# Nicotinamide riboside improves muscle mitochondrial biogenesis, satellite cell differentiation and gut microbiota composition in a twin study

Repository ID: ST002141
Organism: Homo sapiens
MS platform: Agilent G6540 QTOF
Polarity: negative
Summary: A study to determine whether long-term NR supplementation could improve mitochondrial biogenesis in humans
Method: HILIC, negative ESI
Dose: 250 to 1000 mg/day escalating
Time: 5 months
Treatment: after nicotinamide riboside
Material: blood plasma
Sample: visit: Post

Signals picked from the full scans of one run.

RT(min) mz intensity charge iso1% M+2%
11.63 898.998 8.3e2 - - -
11.63 777.013 8.1e2 - - -
11.63 282.996 7.7e2 - - -
11.64 302.989 1.1e3 - - -
11.64 538.996 9.7e2 - - -
11.64 780.993 9.0e2 - - -
11.64 304.993 7.9e2 - - -
11.65 643.001 1.0e3 - - -
11.65 610.996 9.7e2 - - -
11.65 876.999 8.3e2 - - -
11.66 513.001 1.1e3 - - -
11.66 352.993 1.0e3 - - -
11.66 595.005 9.3e2 - - -
11.66 639.002 9.1e2 - - -
11.66 901.015 9.0e2 - - -
11.66 721.003 8.8e2 - - -
11.66 589.004 8.3e2 - - -
11.67 678.999 1.1e3 - - -
11.67 797.001 1.1e3 - - -
11.67 609.007 1.1e3 - - -
11.67 334.989 9.8e2 - - -
11.67 925.007 7.7e2 - - -
11.67 885.004 7.7e2 - - -
11.67 915.006 7.6e2 - - -
11.68 418.992 1.1e3 - - -
11.68 664.999 1.1e3 - - -
11.68 449.004 1.0e3 - - -
11.68 743.004 9.5e2 - - -
11.68 690.998 9.0e2 - - -
11.68 685.006 8.7e2 - - -
11.68 871.007 8.2e2 - - -
11.69 559.000 1.1e3 - - -
11.69 444.995 1.0e3 - - -
11.69 398.997 1.0e3 - - -
11.69 753.005 9.6e2 1 41 -
11.69 763.001 9.5e2 - - -
11.69 716.996 9.1e2 - - -
11.70 436.993 1.1e3 - - -
11.70 306.999 1.1e3 - - -
11.70 517.001 1.0e3 - - -
11.70 486.997 1.0e3 - - -
11.70 779.000 1.0e3 1 56 -
11.70 600.999 8.9e2 - - -
11.70 917.010 8.0e2 - - -
11.70 94.995 8.0e2 - - -
11.71 478.996 1.1e3 - - -
11.71 312.992 1.1e3 - - -
11.71 713.003 9.5e2 - - -
11.71 800.997 8.4e2 - - -
11.71 242.989 8.1e2 - - -
11.71 911.002 7.8e2 - - -
11.71 706.994 7.6e2 - - -
11.71 859.002 7.5e2 - - -
11.71 899.008 7.4e2 - - -
11.72 489.002 1.2e3 - - -
11.72 584.998 1.1e3 - - -
11.72 531.003 1.0e3 - - -
11.72 741.002 9.4e2 - - -
11.72 360.991 9.3e2 - - -
11.72 362.999 7.5e2 - - -
11.73 534.998 1.2e3 - - -
11.73 701.000 1.1e3 - - -
11.73 344.989 1.1e3 - - -
11.73 775.003 1.0e3 - - -
11.73 366.989 9.8e2 - - -
11.73 412.997 9.5e2 - - -
11.73 1021.017 8.1e2 - - -
11.73 626.990 8.1e2 - - -
11.73 1035.010 7.5e2 - - -
11.74 250.994 1.1e3 - - -
11.74 613.004 1.1e3 - - -
11.74 442.997 1.1e3 - - -
11.74 552.995 9.9e2 - - -
11.74 760.996 9.3e2 - - -
11.74 733.004 9.0e2 - - -
11.74 352.995 8.8e2 - - -
11.74 843.012 8.3e2 - - -
11.74 240.991 8.0e2 - - -
11.74 807.002 7.9e2 - - -
11.75 554.994 1.1e3 - - -
11.75 661.001 1.1e3 - - -
11.75 322.997 1.1e3 - - -
11.75 428.994 8.8e2 - - -
11.75 200.998 8.5e2 - - -
11.75 720.994 7.9e2 - - -
11.76 526.995 1.1e3 - - -
11.76 711.007 1.1e3 - - -
11.76 320.997 1.0e3 - - -
11.76 803.003 8.5e2 - - -
11.76 394.996 8.4e2 - - -
11.76 745.008 7.7e2 - - -
11.77 594.999 1.1e3 - - -
11.77 236.980 9.3e2 - - -
11.77 849.001 8.0e2 - - -
11.77 887.009 7.5e2 - - -
11.78 665.002 9.5e2 - - -
11.78 426.996 9.2e2 - - -
11.78 278.991 8.9e2 - - -
11.78 304.995 8.7e2 - - -
11.78 867.007 8.6e2 - - -
